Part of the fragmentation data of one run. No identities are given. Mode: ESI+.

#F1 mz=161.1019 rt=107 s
[(132.069,100) (131.061,42) (133.073,10) (119.060,10) (145.077,7) (146.083,4)]

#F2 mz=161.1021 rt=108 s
[(132.069,100) (131.060,38) (145.076,11) (119.060,8) (133.072,7)]

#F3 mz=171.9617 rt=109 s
[(132.067,100) (131.063,24) (145.082,17) (133.073,16) (158.096,12) (110.032,11) (98.017,10) (130.015,10) (139.032,10) (117.052,9) (153.999,9) (115.010,9) (138.082,9) (113.961,9) (132.955,9) (91.048,8) (116.002,8) (119.055,8)]

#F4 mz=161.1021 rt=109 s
[(132.069,100) (131.061,33) (133.073,8) (119.059,6) (145.078,5)]

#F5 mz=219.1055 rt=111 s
[(173.108,100) (132.069,70) (201.103,48) (174.112,27) (131.061,23) (145.076,17) (158.084,15) (159.093,14) (202.105,10) (98.974,8) (157.079,7) (119.062,6) (195.031,5) (133.070,4)]

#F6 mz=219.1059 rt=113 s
[(173.108,100) (201.104,72) (132.068,63) (131.061,33) (145.077,24) (158.086,20) (98.975,14) (174.113,11) (159.095,6) (146.081,5) (133.072,5) (147.096,5) (172.095,4) (119.067,4)]

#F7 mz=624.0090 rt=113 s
[(622.029,100) (540.004,14) (558.018,5) (477.992,5)]

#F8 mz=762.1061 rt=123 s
[(141.114,100) (142.116,14) (112.085,11) (143.129,8) (622.054,7) (54.894,6) (622.022,6) (520.817,5) (114.984,5) (225.090,4)]

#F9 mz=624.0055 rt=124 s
[(622.030,100) (540.005,13) (558.017,5) (477.985,5)]

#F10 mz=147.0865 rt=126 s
[(132.068,100) (131.060,39) (119.062,11) (133.073,4)]

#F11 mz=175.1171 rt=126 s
[(132.067,100) (131.060,23) (133.071,9) (145.076,7) (146.084,4) (119.061,4)]

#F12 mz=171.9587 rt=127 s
[(132.068,100) (131.060,29) (145.079,24) (132.962,17) (149.964,12) (124.992,11) (109.062,10) (142.959,10) (160.989,10) (150.959,10) (157.017,10) (154.081,9) (96.998,9) (133.073,9) (146.089,9) (111.080,9) (104.051,8) (161.037,8)]

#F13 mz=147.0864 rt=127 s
[(132.068,100) (131.061,41) (133.071,9) (119.061,8)]

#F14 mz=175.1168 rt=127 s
[(132.068,100) (131.060,28) (133.070,25) (145.078,16) (98.977,12) (146.080,12) (119.060,12) (173.110,6) (153.073,5) (134.961,5) (107.904,4)]

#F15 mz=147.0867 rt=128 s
[(132.068,100) (131.060,34) (119.062,13) (133.070,9)]

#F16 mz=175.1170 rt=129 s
[(132.069,100) (131.060,23) (133.072,17) (119.061,11) (145.078,10) (133.097,5) (159.088,5) (98.974,4) (104.050,4)]

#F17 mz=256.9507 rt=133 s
[(132.956,100) (98.975,49) (173.964,29) (114.952,28) (142.954,28) (191.972,22) (140.001,15) (149.964,11) (139.044,11) (177.025,10) (58.084,10) (110.952,10) (122.944,10) (216.904,10) (116.988,9) (145.908,9) (136.924,9) (158.939,9)]

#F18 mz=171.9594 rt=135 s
[(132.070,100) (145.076,18) (131.060,16) (91.037,11) (119.059,11) (121.066,10) (123.923,10) (113.069,9) (133.083,9) (157.084,9) (155.046,8) (136.983,8) (158.081,8) (110.080,8) (94.974,8) (109.004,8) (75.887,8) (123.010,8)]

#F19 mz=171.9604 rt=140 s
[(132.068,100) (131.061,58) (145.081,31) (158.092,19) (57.089,16) (112.989,12) (119.056,12) (125.892,12) (97.063,12) (104.046,12) (133.070,11) (165.029,11) (91.056,11) (159.093,10) (110.971,9) (127.079,8) (133.149,6)]

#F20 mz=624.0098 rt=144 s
[(622.030,100) (540.006,10) (477.993,5) (541.004,4) (393.975,4)]

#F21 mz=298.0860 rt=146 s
[(136.062,100) (137.065,32) (112.110,12) (98.973,10) (135.047,9) (141.117,9) (149.008,8) (145.009,7) (159.115,7) (120.031,7) (133.080,7) (176.014,7) (160.805,7) (196.135,7) (121.070,7) (191.041,7) (149.096,7) (186.943,7)]

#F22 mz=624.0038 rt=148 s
[(622.029,100) (540.007,11) (477.990,5) (558.016,5) (393.970,5) (413.976,4)]

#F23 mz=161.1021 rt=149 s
[(132.069,100) (119.061,55) (145.076,43) (131.061,42) (146.078,15) (130.040,12) (130.898,12) (143.061,12) (123.091,12) (133.073,12) (147.090,11) (116.051,11) (59.958,9) (144.920,9) (84.086,9) (130.065,9) (146.006,9) (98.982,9)]

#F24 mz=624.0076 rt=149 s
[(622.030,100) (540.005,15) (558.018,7) (477.992,5)]

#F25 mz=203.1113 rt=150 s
[(119.062,100) (157.076,63) (131.060,48) (132.067,40) (133.081,25) (158.085,25) (187.125,25) (173.111,23) (159.090,19) (145.079,18) (136.959,17) (144.072,17) (103.954,16) (134.082,16) (101.009,15) (174.950,15) (96.959,15) (156.105,15)]

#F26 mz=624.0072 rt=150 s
[(622.027,100) (540.007,16) (477.995,5)]

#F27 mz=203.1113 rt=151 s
[(157.076,100) (119.060,58) (156.067,55) (173.110,37) (185.072,31) (131.059,20) (145.082,14) (118.049,13) (120.064,12) (158.086,12) (185.117,11) (91.969,9) (93.980,8) (130.083,8) (112.970,8) (131.079,8) (142.057,8) (73.887,8)]

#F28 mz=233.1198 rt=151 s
[(131.059,100) (173.108,62) (132.069,58) (187.087,50) (185.107,43) (114.944,42) (203.115,39) (132.956,34) (149.961,30) (142.958,29) (145.076,28) (202.113,27) (158.079,26) (170.088,26) (131.948,24) (187.119,24) (169.072,22) (109.104,20)]

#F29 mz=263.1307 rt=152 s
[(217.133,100) (133.076,34) (159.091,22) (203.106,20) (199.121,19) (145.076,18) (163.072,18) (227.118,15) (99.976,15) (261.155,14) (218.143,14) (245.145,14) (124.082,13) (151.072,12) (160.093,11) (128.056,11) (164.858,11) (100.997,10)]

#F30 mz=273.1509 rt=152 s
[(133.076,100) (132.958,73) (173.962,29) (150.971,28) (142.953,27) (131.957,25) (257.139,24) (141.091,21) (127.057,17) (149.960,16) (160.097,14) (111.088,13) (134.074,13) (158.937,13) (149.981,13) (154.029,13) (145.075,13) (197.105,12)]

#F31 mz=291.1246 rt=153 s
[(203.120,100) (145.077,27) (204.122,12) (146.082,10) (231.115,8) (119.061,6)]

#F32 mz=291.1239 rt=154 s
[(203.120,100) (145.077,38) (204.123,18) (146.083,9) (231.115,6) (185.109,5)]

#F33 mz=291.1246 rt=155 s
[(203.120,100) (145.077,30) (204.123,14) (146.085,12) (231.113,6) (249.125,4) (185.106,4)]

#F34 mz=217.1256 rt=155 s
[(133.076,100) (132.961,76) (98.975,50) (150.972,48) (142.952,47) (131.061,45) (199.123,38) (114.949,34) (134.081,25) (132.072,24) (133.047,22) (160.103,21) (200.124,19) (145.075,19) (116.926,18) (131.954,18) (173.077,18) (123.078,14)]

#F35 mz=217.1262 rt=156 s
[(133.076,100) (132.959,45) (145.076,28) (142.952,19) (150.968,16) (131.953,16) (146.082,16) (98.975,16) (149.962,14) (134.079,11) (131.058,11) (132.066,9) (120.867,8) (143.955,8) (68.019,7) (159.971,7) (89.003,6) (155.978,6)]

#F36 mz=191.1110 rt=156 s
[(131.060,100) (173.112,83) (132.071,43) (119.058,39) (159.091,37) (143.058,37) (158.083,30) (142.057,26) (145.075,24) (189.138,23) (171.052,22) (133.068,21) (133.087,19) (174.108,18) (128.056,18) (160.093,17) (150.094,16) (86.019,15)]

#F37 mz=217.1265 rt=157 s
[(133.077,100) (132.959,69) (142.955,55) (145.075,43) (114.948,43) (98.975,39) (150.969,34) (131.955,33) (131.067,30) (149.965,27) (199.124,26) (185.112,22) (132.066,21) (143.957,20) (159.091,18) (142.979,16) (169.083,15) (69.097,15)]

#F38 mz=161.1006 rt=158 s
[(132.067,100) (145.078,41) (131.061,33) (146.082,27) (98.972,26) (154.899,16) (97.993,15) (135.051,15) (116.974,14) (120.050,14) (90.033,13) (99.982,13) (119.052,13) (133.076,12) (104.932,12) (137.023,12) (118.054,11) (119.066,11)]

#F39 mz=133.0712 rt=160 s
[(92.050,100) (118.053,79) (131.058,59) (93.052,58) (106.061,55) (119.054,35) (89.023,32) (130.958,32) (93.047,30) (73.040,29)]

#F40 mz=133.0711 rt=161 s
[(92.050,100) (131.057,53) (118.051,42) (104.047,20) (103.082,19) (91.046,16) (112.037,14) (102.037,14) (93.048,13) (91.961,13) (116.040,10)]

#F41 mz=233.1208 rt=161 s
[(215.120,100) (132.067,74) (187.126,66) (145.076,28) (188.126,25) (131.062,24) (216.121,14) (175.120,12) (133.077,11) (132.959,10) (173.111,9) (158.087,9) (157.083,8) (146.087,7) (159.092,6) (142.955,6) (172.099,6) (134.062,6)]

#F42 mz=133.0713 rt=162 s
[(131.060,100) (118.052,76) (92.048,72) (117.049,51) (111.054,50) (95.059,46) (93.040,42) (93.057,41) (104.058,38) (118.154,38) (57.013,37) (125.881,21)]

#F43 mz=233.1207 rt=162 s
[(187.124,100) (215.120,95) (132.069,43) (145.076,33) (131.062,29) (216.119,19) (173.108,16) (133.071,12) (158.087,11) (142.955,9) (171.088,8) (114.945,7) (172.101,6) (217.975,6) (105.048,6) (158.061,6) (157.083,6) (174.073,6)]

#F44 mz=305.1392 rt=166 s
[(217.134,100) (159.093,29) (245.129,21) (284.975,9) (143.046,9) (218.139,8) (92.043,7) (148.117,7) (185.051,7) (219.059,7) (202.027,7) (203.061,7) (227.885,7) (204.013,7) (221.068,7) (285.160,7) (183.026,6) (243.151,6)]

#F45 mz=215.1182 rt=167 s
[(132.958,100) (142.954,64) (185.105,45) (114.945,38) (150.968,32) (169.073,24) (158.085,20) (116.927,19) (129.956,18) (131.951,16) (173.956,15) (170.085,15) (130.960,13) (134.961,12) (206.875,12) (173.108,11) (144.081,11) (189.127,11)]

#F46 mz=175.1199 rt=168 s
[(132.070,100) (131.062,34) (145.077,15) (133.072,11) (119.061,9) (146.083,4)]

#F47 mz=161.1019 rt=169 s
[(132.068,100) (131.058,23) (145.075,19) (133.076,15) (105.074,12) (103.001,12) (101.932,12) (104.049,12) (98.980,11) (119.059,11) (137.030,11) (157.015,11) (112.987,10) (159.082,10) (155.035,10) (120.063,9) (147.085,9) (146.101,9)]

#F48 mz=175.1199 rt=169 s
[(132.070,100) (131.062,34) (145.077,13) (133.073,12) (119.061,7)]

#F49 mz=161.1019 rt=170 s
[(132.069,100) (145.075,48) (131.059,45) (119.061,20) (87.955,12) (71.063,12) (119.937,12) (123.001,12) (147.089,11) (121.002,11) (101.015,11) (133.072,11) (83.015,10) (104.053,10) (95.893,10) (132.036,9) (70.884,8) (92.053,8)]

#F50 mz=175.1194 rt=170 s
[(132.070,100) (131.061,29) (145.077,12) (133.072,10) (119.061,5)]

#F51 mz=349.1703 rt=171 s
[(175.124,100) (176.126,12) (132.069,9) (215.095,4)]

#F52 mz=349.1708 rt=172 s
[(175.124,100) (132.071,33) (347.161,18) (244.150,12) (130.982,12) (111.079,11) (123.080,11) (163.034,10) (287.070,10) (224.061,10) (157.012,10) (184.793,10) (201.151,10) (272.929,10) (131.974,9) (209.038,9) (301.162,9) (183.099,9)]

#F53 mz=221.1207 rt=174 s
[(131.061,100) (132.064,15) (98.973,12) (104.048,12)]

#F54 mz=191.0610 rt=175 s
[(145.076,100) (159.089,38) (132.068,33) (132.958,33) (189.126,21) (123.083,21) (150.095,20) (142.952,18) (178.921,17) (98.978,17) (137.109,16) (149.111,16) (146.086,15) (176.104,15) (165.035,15) (107.073,14) (114.942,14) (135.128,14)]

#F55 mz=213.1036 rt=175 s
[(132.960,100) (142.957,41) (114.945,23) (150.971,15) (131.953,12) (191.968,11) (119.094,10) (211.124,9) (116.928,9) (195.031,9) (107.088,8) (106.921,8) (123.087,8) (130.964,8) (100.953,8) (117.041,8) (172.108,8) (90.950,8)]

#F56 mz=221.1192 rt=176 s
[(131.061,100) (104.049,25) (195.084,22) (98.978,19) (138.058,16) (144.961,16) (144.071,15) (187.066,15) (132.072,13) (166.101,13) (214.079,13) (202.035,13) (95.094,12) (96.121,12) (123.078,12) (92.938,12) (161.055,12) (199.952,12)]

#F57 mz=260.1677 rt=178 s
[(243.152,100) (215.155,38) (132.069,29) (244.155,17) (145.077,13) (131.062,10) (216.159,7) (133.076,5)]

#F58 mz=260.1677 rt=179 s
[(243.151,100) (215.156,42) (132.069,41) (145.076,18) (244.154,15) (131.061,12) (216.158,8) (133.074,5)]

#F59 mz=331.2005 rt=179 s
[(243.150,100) (260.175,85) (261.177,37) (244.158,34) (132.070,22) (95.044,19) (175.119,18) (224.065,17) (273.075,17) (183.103,17) (269.044,16) (315.164,16) (159.098,15) (254.173,15) (153.024,15) (172.053,15) (285.174,15) (197.994,15)]

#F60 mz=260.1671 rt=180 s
[(243.150,100) (132.068,35) (215.157,30) (145.076,19) (244.153,14) (131.060,9) (98.973,8) (216.157,8) (133.072,7) (159.094,5) (172.100,4) (173.106,4) (146.082,4)]

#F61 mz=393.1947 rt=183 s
[(141.129,100) (105.037,91) (187.000,89) (181.057,81) (294.159,81) (261.076,80) (191.064,77) (119.059,76) (193.108,76) (229.012,74) (120.081,73) (206.055,73) (224.104,73) (232.944,73) (199.073,71) (278.995,71) (317.103,71) (178.009,70)]

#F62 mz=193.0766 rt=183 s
[(150.972,100) (132.959,87) (142.963,75) (150.088,52) (136.012,43) (130.060,39) (174.091,38) (144.076,37) (120.061,37) (142.999,37) (107.069,35) (159.087,35) (176.109,35) (116.944,35) (147.103,35) (149.079,33) (103.058,33) (175.045,33)]

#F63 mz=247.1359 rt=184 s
[(229.135,100) (132.068,72) (201.140,64) (131.060,39) (145.076,25) (230.137,17) (202.144,16) (133.074,11) (146.079,9) (172.102,9) (158.081,8) (173.110,6) (187.121,5) (119.058,4) (159.086,4)]

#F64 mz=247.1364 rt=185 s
[(229.135,100) (201.141,69) (132.068,57) (187.120,27) (145.077,21) (131.060,21) (133.073,19) (159.092,14) (171.096,13) (230.137,11) (146.083,10) (123.010,8) (157.075,6) (202.144,6) (97.067,6) (119.062,6) (172.092,6) (120.070,5)]

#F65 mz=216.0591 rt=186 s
[(132.959,100) (142.956,62) (131.953,26) (150.970,20) (114.948,19) (131.060,17) (98.973,15) (132.073,15) (173.108,12) (151.970,10) (130.051,10) (123.082,10) (164.075,9) (174.978,9) (82.903,9) (95.073,9) (191.969,9) (198.078,9)]

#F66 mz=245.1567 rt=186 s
[(145.077,100) (146.084,94) (132.067,48) (187.123,36) (159.095,30) (229.129,29) (151.047,26) (201.138,20) (203.152,19) (84.014,15) (133.077,14) (189.056,14) (185.104,14) (111.073,14) (174.028,14) (130.967,13) (147.088,13) (202.154,13)]

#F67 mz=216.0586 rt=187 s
[(132.959,100) (142.954,94) (114.946,37) (150.970,30) (98.977,22) (131.950,17) (173.961,16) (155.976,16) (139.075,15) (116.928,15) (191.966,13) (133.071,12) (199.132,12) (129.988,11) (149.963,11) (189.037,11) (175.985,10) (90.948,10)]

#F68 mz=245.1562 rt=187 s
[(145.076,100) (146.085,91) (187.130,78) (243.145,41) (227.153,37) (203.162,35) (158.977,28) (98.984,27) (157.084,27) (201.140,27) (132.068,26) (229.147,26) (133.083,26) (172.101,26) (137.013,26) (145.860,26) (159.055,26) (185.001,25)]

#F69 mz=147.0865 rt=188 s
[(132.068,100) (131.061,56) (119.059,13) (133.072,9) (104.047,5)]

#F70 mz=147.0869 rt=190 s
[(132.068,100) (131.061,51) (119.060,16) (133.071,8)]

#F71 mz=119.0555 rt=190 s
[(92.048,100) (91.038,31) (98.975,27) (93.053,26) (48.953,21) (82.117,20)]

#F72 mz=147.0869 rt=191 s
[(132.068,100) (131.062,44) (119.059,10) (133.072,10)]

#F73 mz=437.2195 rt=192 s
[(267.123,100) (207.061,44) (343.087,44) (371.126,44) (255.176,43) (267.084,42) (326.284,42) (331.963,42) (121.112,40) (293.229,40) (195.070,38) (198.022,38) (203.035,38) (253.935,38) (251.096,37) (295.187,37) (435.204,37) (139.016,36)]

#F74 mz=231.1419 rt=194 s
[(133.076,100) (145.077,56) (132.962,19) (132.067,18) (134.080,15) (175.089,15) (195.110,15) (142.961,14) (119.061,14) (146.076,13) (131.060,10) (189.990,10) (144.078,9) (134.012,9) (150.976,9) (149.949,9) (159.058,8) (50.031,8)]

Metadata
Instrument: impact
Sample: extract: aerosol headspace collection; method: injection 10 uL; material: sea spray aerosol
Title: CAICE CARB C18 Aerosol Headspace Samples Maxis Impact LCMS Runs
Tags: CAICE
Repository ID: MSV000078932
